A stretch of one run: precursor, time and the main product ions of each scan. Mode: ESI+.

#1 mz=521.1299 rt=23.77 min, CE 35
    273.101|999
    502.961|165
    315.163|104
    485.124|91
    380.946|59
    297.106|53
    339.175|34
    153.065|33
    383.134|29
    195.123|21

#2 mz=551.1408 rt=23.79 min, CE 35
    303.106|999
    532.994|180
    345.073|92
    515.007|73
    411.120|57
    327.205|53
    369.151|44
    179.105|40
    383.038|36
    195.142|31
    400.969|26

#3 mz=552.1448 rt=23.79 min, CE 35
    304.083|999
    303.104|657
    534.056|246
    516.162|122
    346.195|96
    412.219|87
    328.114|58
    345.102|54
    179.068|50
    370.229|48
    533.071|47
    411.402|33
    327.145|32
    401.040|31

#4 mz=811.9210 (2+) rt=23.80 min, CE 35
    737.372|999
    680.954|414
    736.650|355
    788.959|279
    680.127|233
    723.199|189
    738.035|189
    1165.738|148
    666.982|135
    1166.560|123
    794.488|97
    1223.568|94
    666.224|76
    1067.454|69

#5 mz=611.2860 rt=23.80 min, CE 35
    450.227|999
    399.224|867
    449.241|635
    398.259|603
    579.290|404
    397.261|345
    448.309|182
    438.194|145
    195.136|123
    367.195|90
    437.298|84
    196.022|79
    369.153|76
    303.169|73

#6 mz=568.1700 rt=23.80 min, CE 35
    184.182|999
    550.257|277
    554.772|143
    549.639|137
    532.288|135
    553.975|99
    487.154|80
    536.341|57
    475.085|52
    550.976|48
    320.361|44
    451.127|40
    517.914|38
    470.652|35

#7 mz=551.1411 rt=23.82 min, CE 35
    303.092|999
    533.028|192
    345.168|88
    515.115|78
    411.085|71
    327.180|57
    369.216|46
    383.140|46
    179.033|44
    195.048|29
    401.050|28
    177.199|20

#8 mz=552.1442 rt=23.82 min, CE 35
    304.113|999
    303.138|908
    534.068|322
    515.989|125
    346.090|106
    533.177|104
    412.204|93
    345.038|76
    179.165|61
    370.100|60
    324.295|58
    383.064|50
    194.994|47
    328.125|44

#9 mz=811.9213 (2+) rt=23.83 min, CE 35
    737.206|999
    680.928|325
    680.167|193
    788.815|164
    737.982|163
    1166.466|114
    794.082|112
    723.263|91
    1165.549|89
    666.836|72
    1164.664|58
    728.609|57
    666.107|56
    1223.607|49

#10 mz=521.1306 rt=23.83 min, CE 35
    273.100|999
    502.929|302
    381.112|134
    315.109|107
    485.089|91
    368.959|75
    398.993|50
    297.116|36
    195.008|28
    383.127|23
    153.091|23

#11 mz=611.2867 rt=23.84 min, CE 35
    450.236|999
    399.216|968
    398.229|626
    449.191|616
    397.207|379
    579.196|378
    438.215|193
    448.180|168
    194.980|138
    303.014|113
    369.254|112
    367.281|102
    437.213|87
    237.184|84

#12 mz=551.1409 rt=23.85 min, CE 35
    303.094|999
    533.047|328
    514.989|125
    345.127|101
    411.141|78
    327.195|73
    383.076|55
    369.215|49
    195.032|44
    179.118|43
    401.015|26

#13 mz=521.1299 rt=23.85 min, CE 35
    273.077|999
    502.997|385
    381.049|119
    315.099|102
    369.045|93
    485.020|62
    398.953|51
    297.161|48
    339.093|30
    195.115|27

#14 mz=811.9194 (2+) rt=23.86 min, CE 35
    737.511|999
    736.796|557
    681.065|365
    680.344|356
    788.996|315
    1166.525|207
    666.704|205
    723.439|177
    794.129|156
    1165.555|132
    802.584|96
    728.647|84
    1164.544|68
    1067.440|67

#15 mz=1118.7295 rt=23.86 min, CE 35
    741.843|999
    938.232|817
    512.215|662
    764.003|551
    987.176|476
    479.400|461
    1041.058|455
    369.134|399
    405.283|368
    1029.799|343
    971.653|252
    1101.338|252
    1100.026|171

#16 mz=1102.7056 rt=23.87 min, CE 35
    666.372|999
    665.283|719
    1084.679|445
    1044.451|369
    648.313|266
    647.244|250
    486.311|211
    485.257|170
    892.545|150
    608.293|129
    893.403|96
    607.336|76
    989.312|68
    746.250|65

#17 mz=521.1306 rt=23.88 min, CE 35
    273.107|999
    503.048|496
    381.186|181
    315.153|145
    484.957|96
    368.979|95
    399.019|63
    297.200|54
    339.125|47
    195.093|36
    383.151|27
    153.174|21

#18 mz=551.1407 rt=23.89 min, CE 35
    303.117|999
    533.091|785
    515.127|239
    345.132|224
    411.187|121
    327.206|115
    369.081|92
    195.021|73
    532.443|65
    383.105|48
    179.154|39
    514.490|32
    401.212|22

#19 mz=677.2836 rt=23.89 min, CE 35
    659.096|999
    479.162|77
    596.216|72
    465.212|67
    515.426|63
    569.530|63
    641.207|58
    581.130|55
    267.170|50
    417.402|48
    632.786|47
    500.150|46
    615.211|45
    497.396|44

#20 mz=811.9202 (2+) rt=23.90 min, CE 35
    737.223|999
    680.984|411
    680.191|268
    737.968|202
    788.894|199
    1166.528|133
    1165.619|124
    723.548|106
    736.284|104
    666.947|98
    794.482|92
    793.706|66
    1067.487|65
    1223.579|60

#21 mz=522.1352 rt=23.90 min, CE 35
    274.168|999
    504.000|905
    273.084|593
    382.088|225
    486.118|174
    370.004|172
    316.145|125
    400.190|89
    315.164|75
    340.221|69
    298.144|52
    381.117|46
    383.138|43
    195.062|36

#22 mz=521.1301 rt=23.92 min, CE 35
    273.071|999
    503.088|526
    315.186|185
    381.077|175
    485.065|115
    369.040|97
    399.105|68
    297.214|67
    339.192|43
    383.085|42
    195.063|37

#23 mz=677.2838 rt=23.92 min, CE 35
    659.154|999
    515.053|248
    627.132|223
    645.215|153
    596.318|144
    436.066|114
    411.258|90
    598.353|70
    659.856|69
    585.080|59
    496.125|59
    523.451|53
    497.150|49
    522.446|48

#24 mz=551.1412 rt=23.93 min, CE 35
    533.007|999
    303.135|856
    345.062|275
    515.111|253
    411.088|187
    327.188|107
    369.114|104
    195.097|85
    383.039|84
    179.068|36
    514.479|31
    324.259|27
    497.143|23

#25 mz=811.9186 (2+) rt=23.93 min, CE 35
    737.549|999
    680.594|639
    736.837|509
    788.825|226
    1166.511|176
    666.665|157
    1165.484|134
    723.226|132
    794.070|124
    1223.516|101
    681.431|88
    789.518|71
    802.741|62
    1067.499|62

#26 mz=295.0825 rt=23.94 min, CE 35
    278.140|999
    196.021|354
    249.059|136
    176.123|119
    250.086|112
    275.164|109
    233.129|56
    215.134|51
    220.097|47
    253.160|45
    248.105|44
    235.141|41
    260.075|38
    213.069|20

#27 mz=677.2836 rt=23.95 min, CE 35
    659.157|999
    515.204|236
    641.199|122
    615.326|118
    595.983|111
    494.431|102
    642.032|82
    632.740|81
    520.208|81
    365.202|80
    645.135|80
    369.144|79
    317.379|74
    497.055|69

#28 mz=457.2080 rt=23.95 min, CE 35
    209.186|999
    191.171|468
    439.385|173
    438.713|112
    434.873|73
    413.230|70
    448.062|67
    295.118|62
    317.113|60
    398.282|60
    414.303|56
    420.707|55
    442.397|37
    352.902|33

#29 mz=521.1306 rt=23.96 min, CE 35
    273.136|999
    503.116|525
    315.077|215
    381.157|212
    485.011|199
    297.022|109
    195.003|69
    369.107|68
    383.057|67
    398.908|61
    339.071|54
    153.075|39
    502.512|34
    466.950|23

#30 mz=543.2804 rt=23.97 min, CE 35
    525.209|999
    507.261|341
    295.172|277
    499.151|264
    453.386|260
    381.254|223
    483.659|189
    391.136|163
    277.328|146
    385.149|124
    462.060|115
    461.109|108
    463.332|93
    517.706|85

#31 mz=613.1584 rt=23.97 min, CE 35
    594.914|999
    448.157|889
    451.261|475
    399.263|320
    450.246|304
    400.294|279
    397.065|266
    398.247|246
    325.142|232
    580.346|216
    331.134|206
    289.165|184
    433.085|149
    195.083|130

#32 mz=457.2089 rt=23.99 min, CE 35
    209.222|999
    439.109|443
    420.901|99
    184.111|67
    447.774|66
    398.043|62
    376.733|56
    173.197|56
    363.754|56
    444.524|49
    448.908|42
    149.169|42
    383.212|40
    327.231|40

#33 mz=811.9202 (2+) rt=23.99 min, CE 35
    737.347|999
    680.592|614
    736.674|388
    788.972|238
    738.008|203
    723.404|180
    681.486|152
    794.045|146
    1166.600|138
    1223.557|109
    1165.721|108
    666.919|106
    666.213|73
    1067.461|70

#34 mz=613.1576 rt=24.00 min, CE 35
    448.171|999
    595.138|761
    451.290|492
    331.132|420
    399.205|414
    400.298|343
    450.306|336
    398.188|330
    397.165|306
    594.486|279
    325.019|238
    289.128|218
    195.053|216
    576.980|192

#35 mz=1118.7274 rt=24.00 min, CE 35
    1094.572|999
    1085.854|995
    1074.677|671
    1057.495|579
    1032.420|367
    710.957|342
    648.159|244
    924.822|238
    646.534|128

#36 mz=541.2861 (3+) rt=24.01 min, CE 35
    736.539|999
    491.349|116
    509.669|80
    525.783|62
    680.034|42
    497.826|27
    737.407|23
    582.876|21
    626.266|20

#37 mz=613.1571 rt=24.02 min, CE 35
    594.944|999
    448.228|816
    451.246|513
    399.296|340
    331.083|340
    450.325|315
    398.235|285
    397.136|242
    400.333|227
    449.274|193
    325.112|187
    195.003|178
    289.202|166
    580.326|149

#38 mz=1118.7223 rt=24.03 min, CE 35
    1089.793|999
    568.068|532
    794.553|423
    955.088|312
    1100.255|257
    1077.324|227
    469.286|193
    696.598|181
    1031.286|178
    555.361|128
    846.024|125
    705.299|120
    1085.575|98
    921.199|98

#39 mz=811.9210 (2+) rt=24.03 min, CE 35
    737.508|999
    736.741|471
    680.982|461
    788.939|306
    680.207|257
    723.162|182
    1166.511|180
    794.154|134
    1165.566|119
    666.339|91
    667.051|86
    1223.525|81
    802.464|69
    728.665|60

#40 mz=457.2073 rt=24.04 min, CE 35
    209.122|999
    439.320|962
    412.055|537
    421.066|506
    413.341|411
    375.825|378
    447.734|305
    295.268|251
    403.350|221
    363.732|214
    376.945|207
    407.213|203
    425.881|182
    441.375|180

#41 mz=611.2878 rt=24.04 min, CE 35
    450.223|999
    399.241|974
    449.259|749
    398.239|663
    579.206|521
    397.227|357
    448.190|213
    438.240|118
    367.314|107
    437.194|106
    195.035|97
    366.211|92
    370.251|84
    196.039|80

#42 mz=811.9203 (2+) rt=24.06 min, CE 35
    737.153|999
    680.929|402
    788.901|283
    680.175|225
    737.928|187
    1166.534|169
    666.961|122
    723.515|99
    1165.551|97
    1223.500|72
    793.767|62
    722.725|62
    802.626|53
    794.597|53

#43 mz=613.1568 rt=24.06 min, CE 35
    448.237|999
    594.903|981
    451.178|523
    450.242|355
    400.306|351
    399.275|309
    398.270|283
    331.133|245
    580.272|224
    289.255|197
    367.091|175
    397.159|174
    325.065|152
    194.990|151

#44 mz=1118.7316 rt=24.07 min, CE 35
    989.803|999
    762.489|612
    959.161|558
    956.363|375
    797.440|355
    663.241|324
    1067.837|296
    413.474|296
    683.856|292
    1100.601|283
    998.139|215
    565.107|112

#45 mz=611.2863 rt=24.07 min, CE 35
    450.206|999
    399.291|747
    398.317|650
    449.232|618
    397.256|379
    579.407|368
    448.212|175
    438.289|127
    195.081|126
    367.229|111
    578.694|96
    196.097|95
    436.162|84
    593.235|82

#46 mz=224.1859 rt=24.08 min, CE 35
    207.123|999
    208.139|410
    183.074|401
    98.127|182
    206.264|121
    197.023|117
    135.122|67
    178.023|66
    160.942|64
    196.082|41
    153.182|39
    188.172|38
    147.069|37
    109.066|35

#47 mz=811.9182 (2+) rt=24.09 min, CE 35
    737.448|999
    680.590|523
    736.683|296
    788.784|238
    723.507|150
    666.992|127
    1166.438|125
    1165.521|123
    681.544|88
    794.237|85
    728.530|80
    1164.498|69
    666.223|56
    1066.612|55

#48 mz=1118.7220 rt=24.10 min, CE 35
    667.883|999
    607.919|851
    810.265|768
    1083.729|724
    474.099|700
    1032.596|637
    1068.470|593
    1100.619|540
    837.255|524
    815.493|372
    989.172|328
    648.752|262

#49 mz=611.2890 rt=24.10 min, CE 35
    450.210|999
    399.238|814
    398.249|671
    449.193|596
    579.233|506
    397.216|407
    448.149|164
    195.093|149
    438.271|130
    367.240|104
    366.244|92
    370.169|89
    196.076|87
    437.202|84

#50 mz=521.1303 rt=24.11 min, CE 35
    273.120|999
    503.021|131
    484.965|54
    315.045|54
    339.181|45
    297.183|41
    381.137|38
    383.175|28
    195.045|26

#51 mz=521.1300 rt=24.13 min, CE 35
    273.086|999
    503.132|130
    315.028|77
    381.042|66
    484.940|53
    297.196|46
    339.106|36
    383.031|32

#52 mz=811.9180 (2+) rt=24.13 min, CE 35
    737.145|999
    680.926|412
    789.003|218
    737.958|195
    680.179|169
    1166.529|160
    793.953|94
    723.418|89
    1165.536|79
    666.305|76
    667.040|76
    1066.469|57
    794.686|51
    1223.561|49

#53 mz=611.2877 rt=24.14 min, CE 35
    450.205|999
    399.211|881
    449.200|643
    398.240|628
    579.264|429
    397.184|342
    448.162|166
    195.081|156
    367.237|140
    438.203|122
    196.147|104
    366.215|98
    437.282|93
    370.187|92

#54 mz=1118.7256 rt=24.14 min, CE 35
    888.601|999
    937.989|370
    794.215|244
    811.638|179
    649.228|154
    372.240|121
    750.758|117
    681.370|97
    809.062|80
    956.202|69
    1086.464|65
    870.485|62
    1082.577|61
    1058.128|61

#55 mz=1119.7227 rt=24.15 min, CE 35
    435.531|999
    1086.617|593
    809.151|546
    1015.620|436
    835.004|385
    883.591|310
    987.195|304
    529.215|296
    691.416|231
    1075.436|207
    936.224|195
    841.162|173
    855.220|146
    1090.659|134

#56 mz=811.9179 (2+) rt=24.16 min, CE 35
    737.589|999
    736.911|575
    680.917|525
    788.955|240
    680.109|180
    1166.529|149
    723.465|143
    794.080|136
    666.754|130
    1165.561|129
    1223.595|70
    1164.552|69
    722.589|61
    1067.349|56

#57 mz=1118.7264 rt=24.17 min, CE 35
    1100.411|999
    1070.477|692
    553.455|540
    794.271|509
    936.434|301
    908.247|297
    1042.001|283
    1032.250|250
    429.419|242
    1056.478|220
    1029.463|108

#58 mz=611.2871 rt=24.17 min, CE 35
    450.206|999
    399.251|835
    449.210|569
    398.239|527
    579.375|425
    397.254|354
    448.339|167
    438.161|124
    370.257|105
    437.218|99
    195.082|99
    366.167|98
    367.253|82
    369.150|77

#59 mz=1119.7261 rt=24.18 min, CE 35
    1090.555|999
    957.566|867
    1072.478|751
    949.283|522
    777.431|481
    1075.768|403
    1057.414|383
    817.412|376
    973.074|368
    1101.525|339
    913.438|338
    631.089|330
    917.266|320
    1087.266|305

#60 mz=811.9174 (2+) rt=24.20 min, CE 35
    737.470|999
    680.936|373
    736.681|300
    789.019|228
    680.135|178
    1166.450|140
    723.523|121
    667.015|99
    1165.561|94
    794.594|82
    666.179|57
    1223.528|56
    1067.398|50
    793.849|49

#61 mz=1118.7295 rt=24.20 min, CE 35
    943.394|999
    858.402|734
    1100.922|728
    1086.245|669
    956.860|390
    655.635|288
    1090.280|262
    750.380|253
    561.407|208
    649.190|173
    1082.302|138
    374.283|115

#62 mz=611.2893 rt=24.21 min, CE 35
    450.244|999
    399.256|902
    449.261|695
    398.227|626
    579.268|405
    397.241|376
    448.251|162
    195.053|112
    438.310|111
    367.204|108
    196.183|81
    369.246|79
    370.274|77
    437.256|77

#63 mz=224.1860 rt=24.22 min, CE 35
    207.095|999
    208.056|330
    183.045|208
    189.142|172
    206.180|156
    153.995|53
    168.040|52
    161.136|51
    118.063|46
    153.121|45
    181.965|41
    151.132|37
    198.943|34
    190.044|33

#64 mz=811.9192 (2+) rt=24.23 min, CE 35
    737.325|999
    680.941|325
    680.163|150
    788.837|141
    723.534|131
    1166.458|106
    794.167|85
    1165.459|77
    666.973|77
    789.442|52
    1164.439|51
    1223.504|48
    722.748|46
    666.120|45

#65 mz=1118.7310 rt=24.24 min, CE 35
    1085.168|999
    1056.994|729
    764.836|455
    870.213|454
    1096.427|433
    946.759|409
    815.236|345
    956.216|335
    749.699|276
    920.158|276
    807.345|264
    403.694|257
    1090.067|252
    776.157|226

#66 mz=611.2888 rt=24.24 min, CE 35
    450.222|999
    399.237|801
    398.231|667
    449.228|619
    579.190|401
    397.223|293
    448.247|189
    195.039|130
    438.241|100
    367.215|93
    370.260|81
    437.150|79
    366.248|78
    593.264|70

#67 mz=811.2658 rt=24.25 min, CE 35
    736.564|999
    679.905|313
    680.528|263
    788.078|176
    737.378|149
    722.657|134
    666.054|132
    793.602|71
    801.743|65
    728.020|51
    788.890|33
    792.781|26
    456.262|23
    308.181|23

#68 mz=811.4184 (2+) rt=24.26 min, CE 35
    736.780|999
    680.200|539
    737.478|320
    788.530|263
    1165.512|238
    681.051|226
    722.924|159
    666.374|121
    1222.583|103
    793.689|102
    1164.493|92
    1066.438|92
    1166.471|59
    727.993|59

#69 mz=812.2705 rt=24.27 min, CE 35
    737.391|999
    681.070|415
    680.373|344
    736.717|335
    789.040|301
    738.074|299
    667.057|140
    723.610|130
    794.486|97
    802.752|73
    722.864|70
    666.245|69
    728.627|59
    793.802|49

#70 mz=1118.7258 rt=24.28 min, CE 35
    1085.919|999
    956.614|724
    1072.190|558
    608.261|344
    1082.560|288
    827.315|242
    662.154|167
    1028.820|153
    817.553|138
    989.475|127
    641.488|117

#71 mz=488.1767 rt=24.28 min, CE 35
    281.999|999
    240.034|748
    348.106|711
    452.109|699
    178.117|521
    198.045|479
    196.109|448
    434.063|386
    288.207|377
    306.052|257
    402.126|245
    425.797|222
    469.959|140
    444.272|134

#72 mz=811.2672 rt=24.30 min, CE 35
    736.608|999
    680.488|277
    679.865|260
    788.030|180
    737.423|142
    722.647|103
    666.535|76
    665.754|68
    793.191|63
    801.928|43
    788.983|42
    794.084|40
    728.400|26
    723.452|26

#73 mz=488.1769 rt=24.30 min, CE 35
    239.967|999
    348.119|946
    282.037|926
    451.960|769
    288.173|669
    178.129|615
    434.071|518
    198.158|425
    306.118|390
    196.146|347
    330.079|288
    470.133|221
    402.040|210
    366.017|184

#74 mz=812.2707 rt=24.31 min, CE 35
    737.153|999
    737.938|857
    680.583|642
    789.117|317
    681.454|315
    667.075|206
    723.251|159
    794.507|130
    723.878|115
    803.354|56
    789.901|51
    802.600|51
    666.202|49
    728.265|47

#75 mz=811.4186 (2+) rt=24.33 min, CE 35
    736.992|999
    680.383|411
    788.482|174
    1165.600|150
    722.976|144
    666.287|110
    736.368|105
    1164.591|90
    1222.557|82
    1066.505|79
    794.066|65
    793.354|63
    1166.522|52
    728.137|43

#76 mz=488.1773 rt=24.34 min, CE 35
    348.078|999
    282.009|845
    240.040|680
    452.055|608
    288.114|515
    434.168|492
    178.192|404
    305.981|284
    196.167|283
    198.096|244
    402.231|170
    330.156|143
    264.222|133
    152.083|120

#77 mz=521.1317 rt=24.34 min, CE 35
    273.065|999
    153.025|55
    503.046|46
    381.180|34
    315.207|29
    484.973|24
    339.160|24
    297.150|23

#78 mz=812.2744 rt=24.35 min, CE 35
    737.354|999
    681.065|475
    738.005|416
    736.678|384
    680.386|357
    789.015|346
    723.225|181
    667.035|156
    794.557|110
    802.641|95
    666.186|92
    793.844|85
    728.398|65
    681.984|39

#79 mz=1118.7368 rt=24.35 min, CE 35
    912.322|999
    1032.462|575
    1100.450|386
    777.112|339
    732.154|194

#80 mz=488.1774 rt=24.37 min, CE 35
    347.957|999
    451.947|784
    282.027|777
    239.967|757
    178.163|409
    434.077|409
    288.029|388
    196.127|377
    330.060|311
    198.186|250
    306.117|232
    264.071|184
    408.035|181
    290.094|181

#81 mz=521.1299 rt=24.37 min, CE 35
    273.093|999
    153.056|47
    503.144|41
    315.095|37
    484.955|30
    297.189|28
    381.222|27
    339.174|21

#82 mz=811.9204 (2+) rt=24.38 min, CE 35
    737.094|999
    681.001|427
    737.993|251
    788.963|240
    680.263|208
    1166.542|140
    723.048|126
    666.678|114
    1165.585|98
    794.075|92
    1223.564|65
    724.079|53
    1164.527|52
    1066.471|47

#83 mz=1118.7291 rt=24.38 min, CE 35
    1100.267|999
    899.960|391
    1082.394|348
    956.627|343
    938.658|328
    776.652|315
    1086.003|293
    647.498|251
    980.320|217
    870.209|192
    942.449|185
    827.400|137
    859.473|122
    920.495|110

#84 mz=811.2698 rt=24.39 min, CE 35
    736.570|999
    680.049|576
    737.401|173
    666.030|135
    788.587|134
    787.818|108
    722.657|104
    792.999|103
    680.885|67
    727.622|58
    801.750|55
    793.975|55
    308.271|30
    723.452|28

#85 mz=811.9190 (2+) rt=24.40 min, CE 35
    737.604|999
    680.906|506
    736.778|464
    788.953|291
    680.179|288
    723.407|193
    1166.483|171
    666.790|142
    1165.506|115
    794.519|102
    1066.531|82
    793.788|79
    1067.518|75
    1223.468|73

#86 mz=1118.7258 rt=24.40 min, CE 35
    822.138|999
    1028.426|857
    792.528|616
    564.606|483
    738.404|371
    682.728|254
    794.424|228
    1100.680|227
    666.430|209
    357.227|155
    956.586|146
    647.045|136
    690.495|127
    808.953|100

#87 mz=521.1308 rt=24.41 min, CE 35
    273.070|999
    503.078|66
    381.205|48
    153.106|42
    315.156|35
    485.112|27
    339.177|25

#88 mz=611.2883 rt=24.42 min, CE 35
    450.237|999
    399.246|917
    398.253|680
    449.233|655
    579.213|511
    397.282|316
    448.264|182
    367.216|135
    438.180|129
    195.059|116
    196.056|94
    366.260|87
    437.151|77
    236.143|64

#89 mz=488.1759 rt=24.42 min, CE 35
    451.911|999
    348.037|905
    282.037|856
    433.979|683
    240.025|595
    407.393|553
    470.512|547
    469.828|475
    288.232|472
    306.009|442
    402.161|424
    479.247|410
    443.436|370
    198.131|352

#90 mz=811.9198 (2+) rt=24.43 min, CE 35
    737.463|999
    680.805|627
    736.670|307
    788.855|240
    1166.570|148
    666.711|137
    723.398|126
    1165.548|107
    794.124|102
    679.771|71
    1223.548|71
    1066.432|59
    1164.547|56
    722.744|53

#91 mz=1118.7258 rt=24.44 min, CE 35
    776.446|999
    956.158|910
    1100.394|423
    986.550|423
    809.067|343
    383.228|267
    997.945|185
    954.224|173
    636.839|172
    952.376|82
    792.548|81

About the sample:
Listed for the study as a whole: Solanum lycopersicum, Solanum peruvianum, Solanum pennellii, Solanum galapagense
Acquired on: LTQ-FT (Thermo Fisher Scientific)
This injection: tissue: fruit; cultivar: Micro-Tom; organism: Solanum lycopersicum
Project: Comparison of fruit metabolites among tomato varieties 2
